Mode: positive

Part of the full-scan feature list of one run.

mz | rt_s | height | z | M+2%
497.475 | 940 | 9.4e1 | - | -
581.575 | 940 | 7.9e1 | - | -
427.378 | 940 | 6.4e1 | - | -
446.348 | 940 | 6.3e1 | - | -
527.527 | 940 | 5.9e1 | - | -
631.587 | 940 | 4.9e1 | - | -
497.374 | 940 | 4.8e1 | - | -
459.346 | 940 | 1.1e2 | - | -
451.387 | 940 | 1.0e2 | - | -
568.576 | 940 | 9.9e1 | - | -
607.568 | 940 | 9.9e1 | - | -
642.551 | 940 | 9.0e1 | - | -
462.390 | 940 | 8.2e1 | - | -
555.452 | 940 | 7.2e1 | - | -
365.285 | 940 | 6.1e1 | - | -
688.663 | 940 | 4.3e1 | - | -
704.521 | 940 | 3.8e1 | - | -
495.454 | 941 | 1.1e2 | - | -
615.503 | 941 | 1.1e2 | - | -
582.584 | 941 | 9.8e1 | 1 | -
575.525 | 941 | 9.3e1 | - | -
437.377 | 941 | 9.2e1 | - | -
513.400 | 941 | 8.7e1 | - | -
379.303 | 941 | 8.3e1 | - | -
662.640 | 941 | 7.7e1 | - | -
623.615 | 941 | 6.7e1 | - | -
486.382 | 941 | 5.9e1 | - | -
703.540 | 941 | 5.8e1 | - | -
354.292 | 941 | 5.1e1 | - | -
338.337 | 941 | 1.5e2 | - | -
512.509 | 941 | 1.4e2 | - | -
588.537 | 941 | 1.2e2 | - | -
586.512 | 941 | 1.2e2 | - | -
511.488 | 941 | 1.1e2 | - | -
543.437 | 941 | 1.0e2 | - | -
544.466 | 941 | 1.0e2 | - | -
431.332 | 941 | 6.6e1 | - | -
660.642 | 941 | 6.2e1 | - | -
313.237 | 941 | 4.6e1 | - | -
398.344 | 941 | 3.2e1 | - | -
480.441 | 942 | 1.3e2 | - | -
531.436 | 942 | 1.3e2 | - | -
505.438 | 942 | 1.1e2 | - | -
605.564 | 942 | 9.3e1 | - | -
467.428 | 942 | 7.5e1 | - | -
408.356 | 942 | 6.5e1 | - | -
455.333 | 942 | 5.6e1 | - | -
339.271 | 942 | 5.3e1 | - | -
399.355 | 942 | 5.2e1 | - | -
686.647 | 942 | 4.7e1 | - | -
596.600 | 942 | 1.0e2 | - | -
482.830 | 942 | 3.2e1 | - | -
556.454 | 943 | 1.4e2 | - | -
563.510 | 943 | 1.1e2 | - | -
515.420 | 943 | 9.8e1 | - | -
439.387 | 943 | 8.7e1 | - | -
630.593 | 943 | 8.5e1 | - | -
585.493 | 943 | 8.3e1 | - | -
746.550 | 943 | 6.8e1 | - | -
686.539 | 943 | 6.5e1 | - | -
678.256 | 943 | 3.7e1 | - | -
523.853 | 943 | 3.4e1 | - | -
406.334 | 943 | 3.2e1 | - | -
604.571 | 943 | 1.4e2 | - | -
489.396 | 943 | 1.3e2 | - | -
608.600 | 943 | 1.2e2 | - | -
553.533 | 943 | 9.8e1 | - | -
646.610 | 943 | 9.6e1 | - | -
450.391 | 943 | 9.4e1 | - | -
425.363 | 943 | 8.6e1 | - | -
488.398 | 943 | 8.6e1 | - | -
650.651 | 943 | 7.6e1 | - | -
659.513 | 943 | 6.7e1 | - | -
397.336 | 943 | 6.6e1 | - | -
351.268 | 943 | 6.1e1 | - | -
619.595 | 943 | 6.0e1 | - | -
633.508 | 943 | 4.0e1 | - | -
618.579 | 944 | 1.3e2 | - | -
526.528 | 944 | 1.3e2 | - | -
612.514 | 944 | 1.0e2 | - | -
456.441 | 944 | 7.8e1 | - | -
670.576 | 944 | 7.8e1 | - | -
497.365 | 944 | 5.9e1 | - | -
245.878 | 944 | 4.5e1 | - | -
594.589 | 944 | 1.2e2 | - | -
484.480 | 944 | 9.9e1 | - | -
555.441 | 944 | 7.7e1 | - | -
365.279 | 944 | 6.8e1 | - | -
676.655 | 944 | 6.6e1 | - | -
460.363 | 944 | 5.5e1 | - | -
712.624 | 944 | 5.1e1 | - | -
790.576 | 944 | 4.7e1 | - | -
714.571 | 944 | 4.5e1 | - | -
368.304 | 944 | 4.5e1 | - | -
678.242 | 944 | 3.8e1 | - | -
355.281 | 944 | 3.5e1 | - | -
537.503 | 945 | 1.4e2 | - | -
549.505 | 945 | 1.4e2 | - | -
622.610 | 945 | 1.2e2 | - | -
473.364 | 945 | 1.1e2 | - | -
